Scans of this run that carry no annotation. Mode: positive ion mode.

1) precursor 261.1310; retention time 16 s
261.131 100
259.151 13
151.073 3

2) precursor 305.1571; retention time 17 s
305.158 100
212.238 59
233.152 28
167.087 20
213.239 15
151.074 9
303.178 6
249.184 3
303.152 3
168.087 3
179.067 3
181.026 3
165.072 3

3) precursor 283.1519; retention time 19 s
240.232 100
283.151 44
254.247 11
151.073 8
241.239 6
281.295 6
171.102 5

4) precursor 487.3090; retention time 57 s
355.263 100
356.267 19
213.162 10
453.259 10
431.276 9
373.274 9
433.238 6
241.194 6
245.157 6
283.153 5

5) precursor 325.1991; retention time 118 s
233.036 100
153.069 89
152.062 62
251.048 57
215.024 40
325.199 29
168.055 23
167.082 14
228.093 13
171.078 13
234.046 12
229.102 12
223.073 10
168.915 7

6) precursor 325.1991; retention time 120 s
152.062 100
153.069 67
251.045 62
233.036 58
325.200 35
215.024 34
228.093 23
171.079 17
167.085 14
179.086 13
229.105 11
223.079 11
249.150 10
154.072 10
169.067 9
195.077 9
234.043 9
151.053 8
183.175 8
252.051 8
155.068 8

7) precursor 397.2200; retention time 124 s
200.202 100
265.141 26
397.220 26
341.089 15
269.137 14
321.133 13
201.203 9
321.229 8
339.144 6
209.079 5
361.243 5

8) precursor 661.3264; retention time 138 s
325.197 100
321.240 74
363.076 41
322.242 20
343.220 16
339.216 14
364.087 10
337.106 10
323.182 7
321.133 7
326.203 6
355.223 6
319.229 5

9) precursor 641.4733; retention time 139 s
343.222 100
341.095 75
325.198 53
339.215 44
342.098 24
344.229 22
397.221 12
345.228 9
340.215 8
337.104 7
327.076 7
341.149 7
321.238 7
326.205 7
355.217 6
301.141 6
313.229 5
639.410 5
319.191 5
295.152 4
344.196 4
341.203 4
361.226 4
337.206 4

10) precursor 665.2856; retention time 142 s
325.199 100
326.203 16
339.215 14
321.239 6
322.244 5

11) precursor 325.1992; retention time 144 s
233.035 100
153.070 86
152.061 85
251.048 74
325.200 69
215.027 47
228.092 32
229.101 27
168.057 20
234.042 17
171.080 15
223.076 11
179.064 10
195.080 8
178.074 8
155.068 8
167.084 7
154.072 7
169.069 6
202.075 6
309.076 6
179.084 5
151.053 5
216.033 5
170.071 5
196.083 5
166.074 5
175.019 5

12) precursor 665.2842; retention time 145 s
325.199 100
326.201 20
339.214 11

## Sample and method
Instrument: maXis
Study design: Synthetic mixtures of acyl esters were made by esterification with fatty acids of different chain lengths and analysed by LC-MS/MS to create reference MS/MS spectra. These spectra support reverse metabolomics searches of public data. No biological comparison is designed.
Run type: standard
Material: synthetic acyl ester mixture with fatty acid C12:0
Method: LC-MS/MS, maXis Q-ToF, positive mode
Title: Synthetic mixtures of acyl esters
